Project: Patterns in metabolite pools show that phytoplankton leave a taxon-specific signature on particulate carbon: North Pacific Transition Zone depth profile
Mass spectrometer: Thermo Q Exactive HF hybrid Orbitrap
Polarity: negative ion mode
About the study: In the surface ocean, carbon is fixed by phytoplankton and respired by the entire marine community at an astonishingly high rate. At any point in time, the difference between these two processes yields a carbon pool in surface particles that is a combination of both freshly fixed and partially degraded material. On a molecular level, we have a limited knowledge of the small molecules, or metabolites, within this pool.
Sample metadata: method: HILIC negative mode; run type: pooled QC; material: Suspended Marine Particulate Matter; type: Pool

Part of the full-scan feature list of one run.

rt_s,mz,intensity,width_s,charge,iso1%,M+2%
696,132.056,4.2e5,11,-,-,-
696,466.125,1.6e5,7,-,-,-
696,167.057,1.6e5,31,-,-,-
696,123.055,1.3e5,31,-,-,-
696,107.024,1.1e5,15,-,-,-
696,131.036,1.0e5,9,-,-,-
696,143.071,9.6e4,21,-,-,-
697,191.056,9.2e4,9,-,-,-
698,477.162,1.4e5,8,-,-,-
698,150.067,1.3e5,26,-,-,-
698,128.034,1.0e5,23,-,-,-
699,352.147,3.5e5,10,-,-,-
699,61.009,1.3e5,16,-,-,-
699,536.124,9.4e4,6,-,-,-
699,157.086,9.2e4,9,-,-,-
700,379.083,2.5e5,11,-,-,-
700,195.051,1.9e5,11,-,-,-
701,341.110,4.1e5,7,-,-,-
701,88.003,1.2e5,44,-,-,-
701,411.109,1.2e5,9,-,-,-
701,85.028,1.2e5,16,-,-,-
701,249.971,1.1e5,21,-,-,-
702,433.076,4.4e5,11,-,-,-
702,390.120,1.9e5,9,-,-,-
702,375.132,1.7e5,9,-,-,-
702,399.156,1.4e5,12,-,-,-
702,127.050,1.0e5,12,-,-,-
702,91.039,8.2e4,8,-,-,-
703,435.074,4.3e5,11,-,-,-
703,416.146,1.7e5,8,-,-,-
703,129.019,1.6e5,10,-,-,-
703,280.105,1.3e5,6,-,-,-
703,199.170,7.5e4,8,-,-,-
704,145.051,3.1e5,5,-,-,-
704,91.029,2.9e5,11,-,-,-
704,92.024,2.7e5,5,-,-,-
704,134.035,2.4e5,7,-,-,-
704,136.051,2.1e5,16,-,-,-
704,120.056,2.1e5,13,-,-,-
704,148.051,2.1e5,5,-,-,-
704,118.040,2.0e5,12,-,-,-
704,163.062,1.9e5,4,-,-,-
704,171.067,1.6e5,21,-,-,-
704,130.040,1.6e5,15,-,-,-
705,81.045,1.1e5,17,-,-,-
705,124.051,8.3e4,17,-,-,-
705,222.791,8.0e4,9,-,-,-
706,135.944,8.7e4,20,-,-,-
707,60.948,2.7e5,47,-,-,-
707,287.126,1.1e5,5,-,-,-
707,331.116,4.3e5,8,-,-,-
707,131.045,2.8e5,9,-,-,-
707,61.027,2.2e5,5,-,-,-
707,96.986,7.6e4,11,-,-,-
708,96.959,3.0e5,6,-,-,-
708,194.997,1.1e5,7,-,-,-
708,161.045,8.9e4,11,-,-,-
708,249.971,8.0e4,5,-,-,-
708,216.830,7.5e4,13,-,-,-
709,215.781,8.5e4,11,-,-,-
710,61.003,3.3e5,16,-,-,-
712,94.924,2.8e5,39,-,-,-
712,219.051,8.8e4,8,-,-,-
713,224.013,1.6e5,21,-,-,-
713,256.237,1.2e5,66,-,-,-
713,72.992,1.1e5,6,-,-,-
713,339.905,1.1e5,45,-,-,-
714,60.973,1.2e5,11,-,-,-
714,350.868,1.2e5,78,-,-,-
714,76.958,1.0e5,14,-,-,-
715,92.927,3.7e5,39,-,-,-
715,61.027,2.5e5,34,-,-,-
716,173.045,9.9e4,17,-,-,-
717,92.024,3.3e5,6,-,-,-
717,91.029,3.3e5,18,-,-,-
717,90.009,1.1e5,10,-,-,-
717,211.786,7.2e4,10,-,-,-
717,187.062,6.9e4,8,-,-,-
718,195.811,9.5e4,7,-,-,-
718,184.007,7.2e4,9,-,-,-
719,116.934,3.7e5,100,-,-,-
720,140.919,2.5e5,44,-,-,-
720,167.057,1.2e5,11,-,-,-
720,199.170,1.0e5,15,-,-,-
720,157.015,8.6e4,19,-,-,-
721,60.980,1.4e5,16,-,-,-
721,143.071,9.1e4,20,-,-,-
721,95.979,8.4e4,8,-,-,-
722,61.009,1.7e5,30,-,-,-
723,132.056,4.4e5,16,-,-,-
723,145.051,3.3e5,3,-,-,-
723,60.957,3.2e5,52,-,-,-
723,131.035,2.1e5,12,-,-,-
723,104.034,1.9e5,8,-,-,-
723,157.050,1.6e5,25,-,-,-
723,227.571,1.6e5,5,-,-,-
723,123.055,9.1e4,8,-,-,-
724,87.008,2.4e5,77,-,-,-
724,112.998,8.2e4,16,-,-,-
725,409.000,2.0e5,14,-,-,-
726,195.051,1.8e5,13,-,-,-
726,85.028,1.4e5,19,-,-,-
727,373.023,1.4e5,13,-,-,-
727,249.970,9.7e4,15,-,-,-
728,226.054,1.0e5,26,-,-,-
730,74.024,2.8e5,9,-,-,-
730,193.072,1.5e5,16,-,-,-
730,167.057,1.3e5,22,-,-,-
730,135.029,1.1e5,15,-,-,-
731,231.046,1.0e5,8,-,-,-
731,168.050,7.9e4,7,-,-,-
732,229.049,2.9e5,10,-,-,-
732,61.036,2.3e5,14,-,-,-
733,214.049,3.5e5,8,-,-,-
733,174.889,3.5e5,9,-,-,-
733,71.013,2.6e5,12,-,-,-
733,227.571,1.7e5,10,-,-,-
733,101.035,1.2e5,34,-,-,-
734,274.997,9.6e4,6,-,-,-
734,222.915,1.4e5,14,-,-,-
735,61.027,3.1e5,40,-,-,-
735,138.019,1.2e5,33,-,-,-
736,196.065,1.5e5,16,-,-,-
736,144.975,9.6e4,12,-,-,-
736,124.006,6.5e4,7,-,-,-
737,216.830,9.9e4,11,-,-,-
737,206.047,7.2e4,4,-,-,-
738,80.974,1.0e5,7,-,-,-
738,213.073,9.2e4,11,-,-,-
738,184.007,5.9e4,8,-,-,-
739,61.036,2.1e5,10,-,-,-
739,61.010,1.5e5,4,-,-,-
739,131.035,9.8e4,6,-,-,-
740,83.024,4.0e5,9,-,-,-
740,142.916,2.6e5,44,-,-,-
740,91.029,1.9e5,11,-,-,-
740,156.943,1.9e5,18,-,-,-
740,215.781,1.5e5,9,-,-,-
741,213.784,1.7e5,9,-,-,-
742,171.831,3.7e5,11,-,-,-
743,161.045,1.3e5,15,-,-,-
743,188.056,1.1e5,7,-,-,-
743,199.170,8.6e4,15,-,-,-
744,98.024,1.1e5,25,-,-,-
745,60.980,1.6e5,11,-,-,-
745,88.003,1.0e5,16,-,-,-
745,197.808,1.0e5,31,-,-,-
745,128.932,8.3e4,7,-,-,-
747,168.027,3.0e5,11,-,-,-
747,227.570,2.0e5,7,-,-,-
747,226.054,7.4e4,5,-,-,-
748,194.997,2.5e5,7,-,-,-
748,204.004,2.1e5,10,-,-,-
748,225.987,1.5e5,12,-,-,-
748,337.064,1.2e5,4,-,-,-
748,315.082,2.8e5,7,-,-,-
748,202.003,1.1e5,9,-,-,-
749,216.830,7.9e4,9,-,-,-
750,388.124,3.4e5,11,-,-,-
750,331.046,1.1e5,6,-,-,-
751,433.076,4.5e5,10,-,-,-
751,61.027,1.8e5,9,-,-,-
751,170.996,1.4e5,10,-,-,-
751,143.071,1.1e5,24,-,-,-
752,60.967,4.6e5,4,-,-,-
752,435.074,3.5e5,10,-,-,-
752,416.146,2.5e5,7,-,-,-
752,60.948,2.2e5,10,-,-,-
752,180.813,2.2e5,72,-,-,-
752,390.120,1.2e5,6,-,-,-
752,671.213,1.2e5,5,-,-,-
753,352.147,4.0e5,11,-,-,-
753,138.859,1.0e5,11,-,-,-
754,375.132,1.5e5,14,-,-,-
754,411.109,1.1e5,7,-,-,-
754,134.035,1.1e5,9,-,-,-
755,107.035,4.8e5,9,-,-,-
755,92.024,9.0e4,6,-,-,-
755,196.065,8.6e4,7,-,-,-
759,60.974,1.7e5,26,-,-,-
760,61.017,3.6e5,4,-,-,-
761,88.039,2.8e5,8,-,-,-
761,60.978,1.2e5,17,-,-,-
762,154.012,2.3e5,9,-,-,-
762,116.906,8.8e4,7,-,-,-
764,273.039,9.7e4,7,-,-,-
764,194.005,8.6e4,7,-,-,-
765,61.027,3.0e5,14,-,-,-
765,199.170,1.2e5,6,-,-,-
766,61.004,2.4e5,27,-,-,-
766,131.034,1.9e5,22,-,-,-
766,108.937,1.6e5,16,-,-,-
767,61.010,1.9e5,15,-,-,-
767,117.018,1.2e5,38,-,-,-
767,161.045,1.1e5,13,-,-,-
768,157.015,1.2e5,23,-,-,-
768,101.035,1.1e5,38,-,-,-
769,92.927,4.1e5,19,-,-,-
769,248.055,3.2e5,5,-,-,-
769,94.924,3.1e5,8,-,-,-
769,196.065,3.0e5,6,-,-,-
770,61.017,4.8e5,6,-,-,-
770,168.050,1.5e5,19,-,-,-
771,350.868,1.1e5,10,-,-,-
772,61.036,1.9e5,16,-,-,-
773,227.567,1.9e5,105,-,-,-
774,107.035,4.3e5,5,-,-,-
774,132.056,3.5e5,5,-,-,-
774,145.051,3.0e5,5,-,-,-
775,215.781,1.2e5,19,-,-,-
776,213.784,1.5e5,34,-,-,-
776,85.028,1.0e5,18,-,-,-
776,206.047,9.5e4,9,-,-,-
776,166.957,9.0e4,6,-,-,-
776,123.055,8.7e4,6,-,-,-
777,80.974,1.1e5,19,-,-,-
778,173.828,1.1e5,21,-,-,-
779,101.060,3.1e5,159,-,-,-
779,180.926,1.3e5,22,-,-,-
780,171.006,2.0e5,9,-,-,-
781,199.170,1.3e5,9,-,-,-
781,61.009,1.2e5,9,-,-,-
781,237.125,8.7e4,7,-,-,-
782,91.029,4.8e5,4,-,-,-
782,92.024,3.8e5,6,-,-,-
782,148.051,3.4e5,5,-,-,-
782,122.035,3.4e5,6,-,-,-
782,120.056,3.0e5,5,-,-,-
782,82.029,2.4e5,6,-,-,-
782,171.067,2.4e5,5,-,-,-
782,163.062,1.9e5,7,-,-,-
782,82.040,1.7e5,6,-,-,-
782,98.024,1.7e5,8,-,-,-
782,124.051,1.6e5,14,-,-,-
782,118.040,1.4e5,10,-,-,-
782,138.019,1.2e5,19,-,-,-
783,213.073,1.3e5,28,-,-,-
784,96.959,2.4e5,27,-,-,-
785,226.054,8.0e4,6,-,-,-
786,61.027,3.5e5,21,-,-,-
786,74.961,1.8e5,69,-,-,-
786,118.903,1.2e5,19,-,-,-
786,350.868,1.1e5,11,-,-,-
787,117.018,2.4e5,10,-,-,-
787,224.013,2.0e5,42,-,-,-
787,168.050,1.0e5,5,-,-,-
787,146.045,9.8e4,7,-,-,-
787,61.036,2.8e5,17,-,-,-
789,60.947,2.5e5,26,-,-,-
789,207.051,9.2e4,6,-,-,-
790,147.029,2.9e5,23,-,-,-
790,108.937,1.4e5,9,-,-,-
791,102.027,2.1e5,5,-,-,-
791,61.004,1.6e5,8,-,-,-
792,77.054,4.3e5,8,-,-,-
793,323.029,2.1e5,10,-,-,-
793,148.051,1.3e5,6,-,-,-
793,606.076,1.1e5,6,-,-,-
793,88.003,8.3e4,6,-,-,-
794,421.076,1.4e5,12,-,-,-
795,61.009,1.8e5,12,-,-,-
798,60.975,1.7e5,9,-,-,-
798,199.170,9.1e4,6,-,-,-
798,144.975,7.3e4,6,-,-,-
799,262.908,7.0e4,9,-,-,-
800,227.565,2.2e5,16,-,-,-
800,108.937,1.0e5,6,-,-,-
800,118.903,9.6e4,14,-,-,-
800,86.024,8.5e4,9,-,-,-
801,98.024,1.1e5,16,-,-,-
801,60.974,2.1e5,26,-,-,-
802,145.051,3.3e5,8,-,-,-
802,92.024,2.9e5,6,-,-,-
802,68.013,2.3e5,8,-,-,-
802,130.040,1.6e5,4,-,-,-
802,179.056,1.3e5,9,-,-,-
802,81.045,1.2e5,15,-,-,-
803,101.023,3.4e5,78,-,-,-
803,134.035,1.2e5,11,-,-,-
804,192.998,1.7e5,9,-,-,-
804,120.056,1.6e5,8,-,-,-
804,118.040,1.1e5,8,-,-,-
805,145.014,3.9e5,8,-,-,-
805,91.029,2.9e5,9,-,-,-
805,167.997,1.5e5,6,-,-,-
805,170.009,1.3e5,7,-,-,-
806,138.019,1.1e5,13,-,-,-
807,248.055,1.1e5,17,-,-,-
808,61.027,2.4e5,8,-,-,-
808,72.992,1.1e5,9,-,-,-
809,61.027,3.0e5,34,-,-,-
809,168.050,9.8e4,12,-,-,-
809,80.974,9.4e4,6,-,-,-
810,60.973,1.2e5,9,-,-,-
812,115.039,3.3e5,127,-,-,-
812,350.868,1.6e5,21,-,-,-
812,174.909,8.2e4,5,-,-,-
813,60.975,1.7e5,9,-,-,-
813,80.011,1.1e5,13,-,-,-
814,81.045,8.3e4,5,-,-,-
815,60.974,1.8e5,15,-,-,-
815,213.073,1.2e5,5,-,-,-
815,145.051,3.7e5,6,-,-,-
815,82.029,2.0e5,8,-,-,-
815,121.051,1.7e5,19,-,-,-
815,82.040,1.5e5,6,-,-,-
815,86.024,1.2e5,9,-,-,-
816,61.009,1.9e5,20,-,-,-
816,157.015,8.3e4,10,-,-,-
818,60.979,1.9e5,6,-,-,-
819,224.013,1.5e5,32,-,-,-
819,138.019,1.3e5,14,-,-,-
819,100.970,1.2e5,6,-,-,-
819,312.012,9.2e4,10,-,-,-
820,167.057,1.5e5,70,-,-,-
820,256.237,1.3e5,6,-,-,-
821,60.974,1.5e5,6,-,-,-
822,132.056,4.5e5,5,-,-,-
822,145.051,3.3e5,4,-,-,-
822,60.957,3.2e5,35,-,-,-
822,96.959,2.5e5,14,-,-,-
822,61.998,2.0e5,8,-,-,-
822,130.040,2.0e5,3,-,-,-
822,157.051,1.9e5,7,-,-,-
822,123.055,1.5e5,42,-,-,-
822,133.051,1.3e5,6,-,-,-
822,64.000,1.1e5,7,-,-,-
823,136.051,1.2e5,6,-,-,-
823,124.051,9.6e4,9,-,-,-
825,126.935,1.1e5,9,-,-,-
825,328.880,1.0e5,8,-,-,-
825,237.125,9.5e4,12,-,-,-
828,61.027,3.1e5,19,-,-,-
828,250.037,1.1e5,16,-,-,-
828,213.784,9.1e4,14,-,-,-
828,272.019,8.7e4,8,-,-,-
829,115.003,4.4e5,8,-,-,-
829,226.054,1.1e5,9,-,-,-
831,61.003,3.5e5,5,-,-,-
831,61.010,1.5e5,21,-,-,-
832,121.029,3.8e5,33,-,-,-
832,339.905,3.1e5,21,-,-,-
832,100.985,2.7e5,92,-,-,-
833,206.047,1.7e5,42,-,-,-
833,168.050,1.1e5,12,-,-,-
835,162.960,2.5e5,58,-,-,-
835,228.932,1.4e5,47,-,-,-
835,122.967,1.1e5,9,-,-,-
835,213.073,1.1e5,5,-,-,-
835,256.891,1.1e5,7,-,-,-
835,157.086,6.4e4,6,-,-,-
836,143.107,3.4e5,199,-,-,-
836,222.915,2.9e5,55,-,-,-
836,221.801,2.5e5,16,-,-,-
836,61.018,2.5e5,9,-,-,-
836,93.034,2.3e5,30,-,-,-
836,180.926,1.3e5,31,-,-,-
837,223.798,3.8e5,86,-,-,-
837,212.835,3.7e5,31,-,-,-
837,157.051,1.4e5,8,-,-,-
837,144.975,1.2e5,43,-,-,-
838,214.833,3.7e5,62,-,-,-
838,156.943,3.4e5,48,-,-,-
838,82.029,1.8e5,14,-,-,-
838,138.019,1.3e5,17,-,-,-
839,61.008,1.1e5,7,-,-,-
840,60.974,1.8e5,19,-,-,-
840,216.830,1.5e5,82,-,-,-
840,188.939,1.3e5,20,-,-,-
840,96.959,1.7e5,6,-,-,-
840,350.868,1.6e5,49,-,-,-
841,225.796,1.9e5,37,-,-,-
841,88.003,1.4e5,48,-,-,-
841,328.880,1.2e5,28,-,-,-
841,80.011,1.2e5,33,-,-,-
842,241.012,2.3e5,7,-,-,-
842,227.569,1.9e5,21,-,-,-
843,135.944,1.8e5,57,-,-,-
843,108.937,1.0e5,14,-,-,-
843,118.903,1.0e5,12,-,-,-
845,112.985,4.3e5,75,-,-,-
845,157.015,1.3e5,40,-,-,-
846,75.008,3.0e5,180,-,-,-
846,92.024,1.6e5,14,-,-,-
846,86.024,1.6e5,12,-,-,-
846,150.067,1.5e5,9,-,-,-
846,105.045,1.4e5,8,-,-,-
846,101.035,1.3e5,63,-,-,-
846,134.035,1.0e5,8,-,-,-
846,118.040,8.5e4,8,-,-,-
847,60.957,2.5e5,14,-,-,-
847,256.237,9.3e4,10,-,-,-
848,136.051,1.7e5,8,-,-,-
848,100.970,8.8e4,7,-,-,-
849,60.870,4.3e5,5,-,-,-
849,87.044,3.1e5,196,-,-,-
849,61.004,1.9e5,8,-,-,-
849,148.051,1.7e5,15,-,-,-
849,124.051,1.3e5,8,-,-,-
849,168.050,1.1e5,19,-,-,-
